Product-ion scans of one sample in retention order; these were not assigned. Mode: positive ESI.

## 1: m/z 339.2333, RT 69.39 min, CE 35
321.1924  1.00
245.2018  0.09
303.1879  0.06
175.0160  0.04
213.1559  0.04
283.1186  0.04
242.9221  0.03
119.0276  0.03
209.1909  0.03
215.0925  0.03
293.2869  0.03
183.0636  0.03
323.3670  0.03
281.2429  0.02
255.2455  0.02
285.1859  0.02
227.2491  0.02
184.9601  0.02

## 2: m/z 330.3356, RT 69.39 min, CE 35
312.3678  1.00
286.2711  0.05
313.2775  0.04
105.9595  0.04
102.0616  0.04
288.8771  0.02
321.0837  0.02
302.2346  0.02
284.1709  0.02
281.2345  0.01
318.2731  0.01
289.8387  0.01

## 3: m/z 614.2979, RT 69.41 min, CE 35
596.3839  1.00
595.2955  0.22
569.8458  0.18
284.2325  0.15
478.7145  0.14
308.3807  0.13
567.5688  0.13
593.5693  0.11
597.4257  0.10
509.7634  0.10
353.1880  0.10
428.1375  0.09
553.6955  0.09
555.5385  0.08
471.3859  0.08
275.1419  0.08
381.1092  0.07
397.3708  0.07

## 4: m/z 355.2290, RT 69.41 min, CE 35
337.2169  1.00
313.7132  0.13
267.1637  0.03
309.1676  0.03
319.3610  0.03
243.2160  0.02
261.1961  0.02
227.1140  0.02
331.8730  0.02
161.0681  0.01
241.1592  0.01
331.1656  0.01
225.0447  0.01
299.1505  0.01

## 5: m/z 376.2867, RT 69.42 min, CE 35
359.3478  1.00
358.3846  0.75
334.8511  0.62
341.3733  0.61
357.6593  0.44
339.6749  0.32
313.2645  0.32
340.3350  0.26
330.6870  0.21
329.8195  0.16
352.2815  0.16
366.6653  0.14
293.0282  0.14
296.3301  0.14
292.1814  0.12
350.4274  0.11
276.3135  0.11
189.2110  0.10

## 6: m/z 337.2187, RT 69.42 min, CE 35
319.2201  1.00
243.1755  0.14
309.2701  0.08
227.0332  0.07
301.3008  0.06
279.3229  0.06
265.2701  0.05
291.2351  0.05
267.2416  0.05
159.1440  0.05
213.1165  0.05
145.0468  0.04
187.1368  0.04
118.9373  0.04
241.0558  0.04
185.0356  0.04
199.1281  0.04
225.1075  0.04

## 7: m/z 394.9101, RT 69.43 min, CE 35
377.3986  1.00
376.4534  0.20
337.2523  0.04
353.3318  0.03
348.6667  0.02
385.2279  0.02
297.1771  0.02
319.2929  0.02
366.7196  0.01
269.1937  0.01
336.2582  0.01
266.0936  0.01
354.1420  0.01
317.2713  0.01
146.9513  0.01
253.0550  0.01
318.3421  0.01
308.9800  0.01

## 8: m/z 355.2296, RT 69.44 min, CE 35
337.1963  1.00
327.3935  0.18
313.8785  0.13
319.3310  0.05
313.2299  0.04
267.1483  0.03
331.9136  0.03
331.2095  0.02
261.2666  0.02
241.2502  0.02
309.1805  0.01
133.1390  0.01
295.3131  0.01
311.3737  0.01

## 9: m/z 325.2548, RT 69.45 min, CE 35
269.1773  1.00
307.1908  0.39
268.1640  0.29
95.0163  0.03
123.1293  0.03
168.9482  0.03
211.1576  0.03
213.2365  0.03
185.1689  0.03
171.0853  0.03
109.1259  0.02
279.2254  0.02
157.0660  0.02
135.1585  0.02
129.0617  0.02
267.2454  0.02
225.1817  0.02
183.0625  0.02

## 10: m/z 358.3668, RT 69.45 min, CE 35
340.3964  1.00
339.3523  0.08
106.1184  0.04
316.7869  0.03
275.1123  0.03
315.8423  0.02
102.0515  0.02
334.6818  0.01

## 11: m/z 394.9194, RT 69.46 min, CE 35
377.3394  1.00
376.3861  0.23
335.2796  0.03
320.7996  0.02
358.8620  0.02
241.2156  0.02
385.3208  0.02
348.3138  0.02
323.2657  0.02
147.0929  0.02
255.1126  0.02
337.2708  0.01
251.2708  0.01
336.1792  0.01
297.2955  0.01
307.3059  0.01
340.3024  0.01
365.4111  0.01

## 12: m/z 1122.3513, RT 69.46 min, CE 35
990.2423  1.00
890.2137  0.30
879.2219  0.13
746.0486  0.10
778.2676  0.10
877.9628  0.09
991.1785  0.07
1013.9358  0.07
791.2299  0.06
1051.3132  0.06
779.1820  0.05
1104.5818  0.05
745.1411  0.05
891.2076  0.05
912.8184  0.05
666.2692  0.04
1063.0344  0.04
970.3710  0.04

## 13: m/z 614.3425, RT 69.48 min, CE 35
596.3808  1.00
595.6484  0.65
597.3363  0.23
586.1696  0.20
441.4176  0.17
560.1180  0.16
605.0229  0.13
318.2957  0.13
316.9658  0.12
566.9566  0.11
568.0164  0.11
578.8947  0.10
512.3982  0.09
510.7159  0.09
367.1178  0.09
593.8675  0.08
591.0524  0.08
571.8688  0.08

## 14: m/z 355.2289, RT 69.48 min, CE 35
337.2848  1.00
326.3580  0.62
313.9396  0.13
313.3310  0.06
319.2271  0.05
243.2209  0.03
267.0626  0.02
309.2377  0.02
132.9253  0.02
241.1606  0.01
345.9451  0.01
285.0159  0.01
308.3194  0.01
189.1257  0.01

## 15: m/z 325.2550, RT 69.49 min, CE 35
269.2003  1.00
307.2231  0.37
268.1776  0.30
247.2836  0.10
213.1843  0.04
211.1515  0.04
185.1472  0.03
95.0684  0.03
279.2352  0.03
225.1147  0.03
137.1011  0.03
109.0225  0.03
169.0254  0.03
171.0644  0.03
197.1143  0.02
223.2429  0.02
151.1473  0.02
123.1277  0.02

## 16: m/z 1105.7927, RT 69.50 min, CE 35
1060.3888  1.00
1089.7019  1.00
1042.9816  0.93
1061.1169  0.91
1054.1506  0.57
1012.3522  0.54
564.6182  0.51
747.5593  0.41
1077.6464  0.32
381.3501  0.31
1016.8838  0.31
1088.7927  0.25
1051.2480  0.23
798.8374  0.17
824.6705  0.13

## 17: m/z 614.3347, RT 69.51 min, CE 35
596.4310  1.00
597.3621  0.60
595.6110  0.54
578.5248  0.29
605.3188  0.25
573.2314  0.19
549.7421  0.19
575.5263  0.18
554.6039  0.16
257.1696  0.16
521.4232  0.15
590.2964  0.15
374.6998  0.13
315.2363  0.12
311.3429  0.11
329.2569  0.11
388.0474  0.10
567.5053  0.10

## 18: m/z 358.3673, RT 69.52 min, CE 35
340.3462  1.00
296.3360  0.05
275.1209  0.03
312.3748  0.03
106.0652  0.03
322.1487  0.02
102.0508  0.01
316.6709  0.01
350.1900  0.01
317.2878  0.01
294.9912  0.01
348.9680  0.01

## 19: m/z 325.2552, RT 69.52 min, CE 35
269.1846  1.00
307.2283  0.45
268.1401  0.37
247.2877  0.12
279.2389  0.04
213.1336  0.04
109.1298  0.04
169.0807  0.03
171.1334  0.03
185.1008  0.03
195.1072  0.03
183.1069  0.02
289.2928  0.02
143.0572  0.02
151.1118  0.02
243.2509  0.02
121.1490  0.02
155.1145  0.02

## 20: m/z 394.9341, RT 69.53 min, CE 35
377.3471  1.00
282.7725  0.03
353.3271  0.03
241.2770  0.03
297.3593  0.03
366.8189  0.02
295.1438  0.02
319.2220  0.02
225.1849  0.02
308.9326  0.02
337.2284  0.02
255.0938  0.02
349.3926  0.01
287.2368  0.01
305.6733  0.01
244.2365  0.01
358.2942  0.01
323.3454  0.01

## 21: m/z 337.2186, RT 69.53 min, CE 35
319.2063  1.00
243.2442  0.11
309.2254  0.10
301.2242  0.08
145.0243  0.06
265.3030  0.04
261.2894  0.04
241.0135  0.04
227.1805  0.04
295.2619  0.04
187.2391  0.03
293.3033  0.03
224.9164  0.03
213.0702  0.03
199.0902  0.03
161.1408  0.03
207.0880  0.03
291.2075  0.03

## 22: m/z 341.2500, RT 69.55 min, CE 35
323.2926  1.00
135.1321  0.04
305.2701  0.03
147.0205  0.02
109.0952  0.02
121.0714  0.02
149.0849  0.02
217.2025  0.02
161.0985  0.02
245.2515  0.02
231.1347  0.02
189.0919  0.01
313.2681  0.01
312.3822  0.01
175.0334  0.01
203.1141  0.01

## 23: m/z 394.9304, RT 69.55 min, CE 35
377.3283  1.00
385.7042  0.03
349.3493  0.03
337.3441  0.03
353.2051  0.02
359.0940  0.02
283.1730  0.02
348.2429  0.02
297.3543  0.02
250.9336  0.02
251.9361  0.02
341.3831  0.02
385.0570  0.01
300.3457  0.01
335.3645  0.01
240.1418  0.01
260.9490  0.01
268.3264  0.01

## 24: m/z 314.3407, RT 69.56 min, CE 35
296.3246  1.00
286.3541  0.39
273.0049  0.05
278.2526  0.04
297.1813  0.03
293.7797  0.02
220.1587  0.02
240.0462  0.02
97.0677  0.01
226.9795  0.01
244.2667  0.01
255.2129  0.01
243.2525  0.01
302.9454  0.01

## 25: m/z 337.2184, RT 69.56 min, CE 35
319.2500  1.00
243.2165  0.11
279.3252  0.09
295.1179  0.07
301.2608  0.07
145.1406  0.05
309.2711  0.05
173.1785  0.05
253.2392  0.05
239.1299  0.05
147.1665  0.04
277.2399  0.04
213.1762  0.04
241.2952  0.04
211.1873  0.04
199.1294  0.04
281.2986  0.04
237.1640  0.03

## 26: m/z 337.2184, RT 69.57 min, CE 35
321.3589  1.00
311.1735  0.12
303.1673  0.08
293.1582  0.07
161.1133  0.06
320.2904  0.05
281.2254  0.04
149.0252  0.04
243.1512  0.03
171.0254  0.03
295.0219  0.03
220.9947  0.03
285.2205  0.03
197.1322  0.03
251.2665  0.03
229.2744  0.02
265.2115  0.02
119.0420  0.02

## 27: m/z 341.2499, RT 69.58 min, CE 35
323.2538  1.00
247.2871  0.06
135.0837  0.04
305.2603  0.03
121.0737  0.03
147.0310  0.02
217.0760  0.02
149.1252  0.02
109.0820  0.02
161.0889  0.02
245.2671  0.02
175.0721  0.02
203.0496  0.01
143.0235  0.01
123.0616  0.01
285.2779  0.01
231.2076  0.01

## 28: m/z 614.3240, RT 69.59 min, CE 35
595.6451  1.00
568.5367  0.55
596.4912  0.54
597.4985  0.43
567.6155  0.23
466.2140  0.22
413.3786  0.20
583.2123  0.19
604.6066  0.18
577.5284  0.16
310.2708  0.16
569.6650  0.15
546.8956  0.15
589.6958  0.15
371.6773  0.15
326.0413  0.14
561.1866  0.13
395.3365  0.13

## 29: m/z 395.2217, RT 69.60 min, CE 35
377.2144  1.00
378.3200  0.03
337.2186  0.02
386.1597  0.02
333.2218  0.02
349.1958  0.02
255.0827  0.02
367.3657  0.02
353.4150  0.02
319.2983  0.01
301.3773  0.01
341.4131  0.01
159.0425  0.01

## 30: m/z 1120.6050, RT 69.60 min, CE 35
1102.9683  1.00
878.1710  0.29
1096.6953  0.22
1080.6750  0.18
990.3367  0.13
504.3742  0.11
1092.9299  0.07
1072.7544  0.05

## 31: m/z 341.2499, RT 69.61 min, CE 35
324.3181  1.00
323.3289  0.88
247.3084  0.07
231.2184  0.04
120.9796  0.03
149.1452  0.03
161.1241  0.03
296.3552  0.03
306.3149  0.03
175.1364  0.02
142.9868  0.02
248.2765  0.02
217.1690  0.02
109.0865  0.02
305.2537  0.02
147.0208  0.02
186.9819  0.02
157.1065  0.02

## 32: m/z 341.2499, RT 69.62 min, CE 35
323.2817  1.00
135.0241  0.04
121.1163  0.03
147.0647  0.02
161.0715  0.02
149.0303  0.02
231.1663  0.02
109.0258  0.02
217.1529  0.02
163.1118  0.01
189.1784  0.01
203.1584  0.01
173.1014  0.01
245.2296  0.01
175.1117  0.01

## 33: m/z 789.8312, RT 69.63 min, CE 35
771.4843  1.00
772.4315  0.63
743.1771  0.30
730.7902  0.27
775.8117  0.27
567.9337  0.23
534.0236  0.16
735.4705  0.16
331.7614  0.14
676.5744  0.13
492.8697  0.13
775.1091  0.12
603.2701  0.12
753.6666  0.12
716.7894  0.11
764.6827  0.11
689.2711  0.10
728.7986  0.10

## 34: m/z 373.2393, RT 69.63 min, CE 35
355.3191  1.00
279.3067  0.39
336.8296  0.28
327.3453  0.20
326.3911  0.19
357.2314  0.17
271.2148  0.13
277.2197  0.11
363.7368  0.09
311.2794  0.09
356.0849  0.07
211.0517  0.07
201.2174  0.06
267.2418  0.06
167.0732  0.05
265.0831  0.05
301.3217  0.05
143.0214  0.04

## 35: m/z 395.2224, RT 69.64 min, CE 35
377.3453  1.00
353.7148  0.03
349.0260  0.03
301.3611  0.02
335.3262  0.02
378.4084  0.02
199.1991  0.01
336.1150  0.01
294.8957  0.01
330.3426  0.01
264.9753  0.01

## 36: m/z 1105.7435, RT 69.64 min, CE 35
1087.5879  1.00
1071.5203  0.96
940.0884  0.55
870.8071  0.49
447.2406  0.43
867.6052  0.42
919.4976  0.40
331.3303  0.40
966.4790  0.38
1059.3047  0.33
737.6802  0.17
853.2332  0.16
948.0016  0.14

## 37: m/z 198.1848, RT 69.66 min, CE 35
97.0493  1.00
83.0559  0.97
107.0357  0.73
120.9915  0.66
80.9462  0.48
95.0307  0.41
68.9711  0.40
114.0092  0.40
93.0557  0.39
125.1127  0.34
99.9792  0.32
128.1244  0.30
180.1923  0.29
111.1245  0.28
157.0907  0.26
86.0249  0.22
66.9928  0.21
78.9875  0.21

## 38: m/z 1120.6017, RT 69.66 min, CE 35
818.6279  1.00
1101.6989  0.75
910.8683  0.60
1061.5216  0.49
920.9865  0.47
1063.2148  0.44
1076.2891  0.42
850.6530  0.33
990.3318  0.27
890.5529  0.25
920.0270  0.18
1045.8452  0.15

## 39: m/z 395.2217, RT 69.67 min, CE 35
377.3291  1.00
376.4099  0.18
337.3239  0.02
378.2682  0.02
339.2839  0.02
349.4342  0.02
300.7153  0.01
367.1474  0.01
354.3583  0.01
240.1493  0.01
159.0056  0.01
371.8704  0.01
357.0237  0.01

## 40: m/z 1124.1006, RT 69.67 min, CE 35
687.8155  1.00
1077.9548  0.75
1109.5588  0.72
832.0417  0.71
992.1028  0.50
1009.7224  0.49
883.6654  0.42
879.2521  0.35
990.6732  0.29
906.8829  0.23
1112.2969  0.21

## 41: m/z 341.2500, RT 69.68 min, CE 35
324.3594  1.00
323.2938  0.85
314.3898  0.41
247.2618  0.08
248.3079  0.06
135.0522  0.05
313.7190  0.04
120.9896  0.03
146.9360  0.03
300.0952  0.03
305.2200  0.03
107.0547  0.03
217.2093  0.03
109.1182  0.03
231.1241  0.02
161.0709  0.02
301.0389  0.02
149.1487  0.02

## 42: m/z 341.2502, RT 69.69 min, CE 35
307.3318  1.00
109.0984  0.33
184.8999  0.21
169.2104  0.16
122.9264  0.15
173.0837  0.14
135.0756  0.14
282.0252  0.12
130.9308  0.12
311.2584  0.11
158.9802  0.11
269.1832  0.11
175.0308  0.11
306.2621  0.11
287.0491  0.11
121.0493  0.11
171.1566  0.10
160.7979  0.10

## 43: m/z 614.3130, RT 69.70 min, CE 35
595.6414  1.00
596.6735  0.88
573.2172  0.21
567.9621  0.20
578.3976  0.19
287.9532  0.17
597.5139  0.16
561.7540  0.16
289.1603  0.15
524.8810  0.14
486.7115  0.13
249.1438  0.13
396.1130  0.12
345.1813  0.11
569.5276  0.10
383.3687  0.10
397.1559  0.10
209.1312  0.10

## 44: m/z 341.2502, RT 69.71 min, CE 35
324.3353  1.00
323.2917  0.67
306.2146  0.05
247.2819  0.04
135.1310  0.03
121.0388  0.03
217.1572  0.03
161.0645  0.03
149.1024  0.02
108.9879  0.02
248.3013  0.02
299.3598  0.02
147.0295  0.02
122.9987  0.02
173.1477  0.01
246.1609  0.01
175.0628  0.01
106.9992  0.01

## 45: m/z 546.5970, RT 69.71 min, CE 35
528.3126  1.00
528.9538  0.81
529.5646  0.61
500.2213  0.55
531.5262  0.46
537.6558  0.34
292.1663  0.31
536.9658  0.30
488.4847  0.24
505.3282  0.22
308.3803  0.20
491.2403  0.18
335.0710  0.16
503.2585  0.14
504.0085  0.13
445.2095  0.11
472.3666  0.11
371.4323  0.10

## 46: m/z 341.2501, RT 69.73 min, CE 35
325.3113  1.00
307.3731  0.03
247.2663  0.02
306.7701  0.01

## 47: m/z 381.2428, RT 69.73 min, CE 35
363.2989  1.00
362.3180  0.08
371.3867  0.04
335.3272  0.03
323.2852  0.02
345.3641  0.02
339.9525  0.02
241.3034  0.02
293.3084  0.02
253.0828  0.02
339.1419  0.02
334.2794  0.02
337.3291  0.02
321.2559  0.01
353.1787  0.01
191.1192  0.01
267.1602  0.01
223.1380  0.01

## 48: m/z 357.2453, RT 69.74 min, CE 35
339.3520  1.00
321.2809  0.07
328.3611  0.05
315.8613  0.04
263.2897  0.04
245.2464  0.04
297.1789  0.02
149.1578  0.02
325.0140  0.02
329.3897  0.02
171.0187  0.01
202.9347  0.01
294.2840  0.01
313.3245  0.01
161.1199  0.01
298.9676  0.01
176.9730  0.01
163.1831  0.01

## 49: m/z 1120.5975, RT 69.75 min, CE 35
984.0264  1.00
1112.3958  0.83
1050.1743  0.53
781.5892  0.42
1058.2633  0.40
856.3431  0.37
1073.9485  0.29
1084.1121  0.26
1116.4501  0.19
1102.7847  0.18
878.2473  0.18

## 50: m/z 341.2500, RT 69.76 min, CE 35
325.3150  1.00
307.3058  0.05

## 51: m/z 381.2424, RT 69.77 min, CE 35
363.2991  1.00
323.2247  0.04
335.0990  0.04
321.1920  0.03
352.3757  0.03
325.3403  0.02
364.2622  0.02
267.2594  0.02
289.1693  0.02
293.0677  0.02
372.0708  0.01
336.7676  0.01
281.1647  0.01
303.3155  0.01
279.2178  0.01
253.2349  0.01
307.2447  0.01

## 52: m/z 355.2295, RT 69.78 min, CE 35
339.3024  1.00
338.4006  0.48
321.3431  0.08
245.2361  0.06
315.8285  0.06
340.3939  0.05
263.1940  0.04
328.3858  0.03
329.1682  0.02
161.1189  0.02
325.3523  0.02
269.1763  0.02
348.1135  0.01
297.2194  0.01
266.7725  0.01
273.3149  0.01
298.2527  0.01
217.1898  0.01

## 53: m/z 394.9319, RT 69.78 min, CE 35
377.3247  1.00
337.3708  0.03
334.7688  0.03
336.0414  0.03
301.3665  0.02
367.3515  0.02
349.2053  0.02
297.1755  0.02
293.1849  0.02
359.2698  0.02
149.1115  0.02
338.9300  0.01
254.9684  0.01
187.1087  0.01
319.2386  0.01
240.9953  0.01
224.0980  0.01
358.3315  0.01

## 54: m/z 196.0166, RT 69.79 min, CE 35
155.0094  1.00
138.1112  0.88
177.1233  0.20
139.0376  0.16
178.1244  0.12
137.1492  0.09
167.9988  0.08
132.8962  0.06
151.1287  0.05
161.0789  0.04
162.9297  0.04
150.1006  0.03
172.8397  0.03
89.9074  0.03
178.9761  0.02
151.9044  0.02
80.8935  0.02
165.0988  0.02

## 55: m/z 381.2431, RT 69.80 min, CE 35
363.4144  1.00
340.0288  0.07
335.2861  0.04
321.3452  0.03
339.3675  0.03
323.2886  0.02
308.3407  0.02
322.2653  0.02
161.1252  0.02
344.2106  0.02
293.0240  0.02
277.3368  0.01
337.2351  0.01
209.1900  0.01
185.2108  0.01
345.2037  0.01
213.0912  0.01
360.0783  0.01

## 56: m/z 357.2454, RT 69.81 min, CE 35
339.3312  1.00
296.3653  0.07
321.1476  0.06
316.0145  0.04
245.1667  0.04
315.3818  0.02
328.4040  0.02
348.0184  0.02
213.1159  0.02
269.2045  0.02
333.1023  0.01
325.2285  0.01
310.6708  0.01

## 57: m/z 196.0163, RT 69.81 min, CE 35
154.9950  1.00
138.0049  0.98
138.9490  0.19
177.0851  0.17
178.0684  0.15
184.1540  0.12
153.0874  0.05
124.1014  0.05
172.8699  0.04
152.1520  0.03
167.9945  0.03
89.0895  0.03
123.0734  0.03
113.0558  0.02
149.9767  0.02
95.1203  0.02
84.9596  0.02
124.9762  0.02

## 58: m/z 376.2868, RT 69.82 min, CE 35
358.4028  1.00
335.0298  0.39
359.3427  0.39
313.3872  0.37
341.3930  0.34
340.2035  0.25
316.2995  0.20
366.8665  0.14
349.3598  0.12
218.1995  0.11
319.3603  0.11
327.2570  0.10
204.1373  0.08
333.8013  0.08
249.1261  0.07
355.7826  0.07
151.0393  0.07
271.0795  0.06

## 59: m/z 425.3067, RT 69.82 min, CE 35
407.3523  1.00
389.4348  0.14
341.2899  0.11
351.3782  0.11
271.2656  0.10
355.3546  0.09
381.4124  0.09
158.9981  0.08
352.8892  0.07
362.0480  0.07
367.2505  0.07
251.2612  0.06
156.9183  0.06
310.8380  0.06
301.3759  0.06
212.9446  0.05
369.7937  0.05
327.1269  0.05

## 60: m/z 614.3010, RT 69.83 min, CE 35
595.5643  1.00
596.3716  0.77
567.9361  0.39
605.0164  0.24
281.2335  0.23
540.5981  0.20
334.9493  0.13
539.5360  0.13
597.2878  0.12
569.1926  0.11
553.3981  0.11
251.2833  0.11
511.4881  0.10
369.3333  0.10
554.4690  0.09
509.6081  0.09
569.8376  0.09
467.4247  0.08

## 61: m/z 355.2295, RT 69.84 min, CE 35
337.3004  1.00
313.8975  0.20
319.2878  0.04
267.1143  0.04
312.9958  0.03
261.1865  0.02
147.1726  0.02
243.2979  0.02
241.2472  0.02
301.2485  0.02
308.8788  0.02
214.9375  0.02
161.1136  0.01
211.0017  0.01
292.7672  0.01
145.1206  0.01
227.2222  0.01
338.3389  0.01

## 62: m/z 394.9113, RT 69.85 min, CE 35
377.3115  1.00
337.2095  0.04
348.2551  0.03
352.9347  0.02
385.1445  0.02
359.3807  0.02
341.3621  0.02
268.2323  0.02
335.3311  0.02
321.2819  0.02
307.2097  0.02
269.0085  0.01
255.1808  0.01
283.3075  0.01
323.2889  0.01
293.0597  0.01
380.2810  0.01
311.2396  0.01

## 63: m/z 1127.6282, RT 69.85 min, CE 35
1033.0638  1.00
997.8279  0.72
874.1624  0.71
995.8677  0.63
1069.3762  0.40
1108.9338  0.37
1081.9080  0.23
596.1483  0.16
1089.7267  0.15
595.3815  0.15
978.8781  0.13
911.5626  0.12
837.4667  0.12
796.1046  0.10

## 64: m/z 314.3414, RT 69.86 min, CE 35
296.3229  1.00
272.7736  0.10
297.1387  0.03
252.2189  0.03
299.3446  0.02
305.7224  0.02
314.3429  0.01
304.8981  0.01

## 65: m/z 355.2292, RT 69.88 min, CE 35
337.2857  1.00
314.0171  0.12
319.3062  0.04
313.3236  0.04
331.9172  0.04
261.2239  0.02
267.1698  0.02
241.1559  0.02
243.2149  0.02
284.9705  0.02
309.2489  0.01
225.1223  0.01
145.0587  0.01
295.1965  0.01
331.0953  0.01
173.1075  0.01
338.2795  0.01
335.1769  0.01

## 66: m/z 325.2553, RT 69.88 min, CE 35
269.2591  1.00
307.2310  0.38
268.1185  0.28
211.1834  0.04
279.2576  0.03
109.0346  0.03
289.2627  0.03
213.1771  0.03
142.9796  0.03
157.0574  0.03
135.1245  0.03
197.1476  0.03
169.0608  0.03
123.0187  0.03
267.2215  0.02
171.0213  0.02
183.0666  0.02
209.2096  0.02

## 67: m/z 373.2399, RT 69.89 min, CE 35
355.3791  1.00
364.2865  0.21
331.8118  0.19
279.3360  0.15
313.3713  0.11
312.3725  0.11
356.1525  0.11
337.2962  0.08
357.0209  0.08
327.3259  0.06
284.9121  0.06
336.2755  0.06
345.4000  0.05
229.2814  0.05
211.1825  0.05
225.1930  0.04
275.2423  0.04
200.9990  0.03

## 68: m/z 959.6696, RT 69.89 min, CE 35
941.0590  1.00
895.2847  0.61
923.0669  0.58
942.5903  0.50
500.2910  0.42
932.0819  0.34
840.8713  0.33
918.6559  0.31
856.5803  0.29
941.9844  0.27
728.2639  0.24
913.7846  0.17
788.0303  0.11
670.3702  0.10
885.1633  0.08
897.4064  0.08
899.4084  0.08
387.1567  0.07

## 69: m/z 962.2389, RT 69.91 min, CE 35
943.9174  1.00
952.1689  1.00
926.1835  0.86
917.0272  0.47
945.6677  0.41
834.4066  0.38
959.2319  0.35
798.3520  0.34
802.9140  0.33
920.1644  0.33
918.8063  0.33
727.6047  0.32
429.2128  0.32
847.2739  0.30
893.7347  0.30
539.5911  0.25
922.5300  0.25
443.4368  0.24

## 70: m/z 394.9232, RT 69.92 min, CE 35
377.3860  1.00
297.0706  0.03
353.3887  0.02
293.1346  0.02
241.3007  0.02
339.3065  0.02
307.2859  0.01
340.1031  0.01
333.2679  0.01
359.3764  0.01
337.4024  0.01
351.2911  0.01
309.2907  0.01
335.4007  0.01
240.1859  0.01
349.2384  0.01
149.1450  0.01
338.1403  0.01

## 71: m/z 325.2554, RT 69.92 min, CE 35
269.1674  1.00
307.2704  0.39
268.1062  0.31
247.2690  0.08
279.1960  0.06
170.9982  0.03
109.0187  0.03
213.0716  0.03
123.0205  0.02
185.1561  0.02
209.1900  0.02
211.1916  0.02
142.9642  0.02
197.1307  0.02
183.0629  0.02
151.1201  0.02
223.0741  0.02
289.1647  0.02

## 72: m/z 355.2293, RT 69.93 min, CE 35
337.2209  1.00
326.4017  0.54
313.8961  0.13
313.2644  0.06
319.3413  0.04
331.2491  0.04
267.1377  0.03
243.0945  0.03
241.1562  0.02
261.1919  0.02
295.2529  0.01
338.2213  0.01
332.1082  0.01
309.2990  0.01
301.3772  0.01
151.1455  0.01

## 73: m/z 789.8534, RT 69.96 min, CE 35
771.7675  1.00
772.5930  0.30
754.2875  0.23
683.5567  0.11
394.4561  0.09
756.1630  0.09
744.1854  0.09
427.1261  0.07
625.7614  0.06
535.9006  0.06
701.2396  0.06
775.7205  0.05
673.2042  0.05
752.4455  0.05
524.0575  0.04
680.3876  0.04
303.1725  0.04
468.2548  0.03

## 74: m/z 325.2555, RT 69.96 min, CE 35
269.2116  1.00
307.2184  0.38
268.1976  0.34
247.1978  0.11
279.0861  0.04
183.0536  0.04
95.0362  0.03
171.1293  0.03
197.1570  0.02
135.1136  0.02
109.1341  0.02
211.1902  0.02
225.1215  0.02
185.0684  0.02
151.1577  0.02
157.0042  0.02
267.3125  0.02
143.0158  0.02

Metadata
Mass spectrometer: LTQ-FT (Thermo Fisher Scientific)
Sample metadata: blank or medium control
Project: LC-MS analysis of parsley
Repository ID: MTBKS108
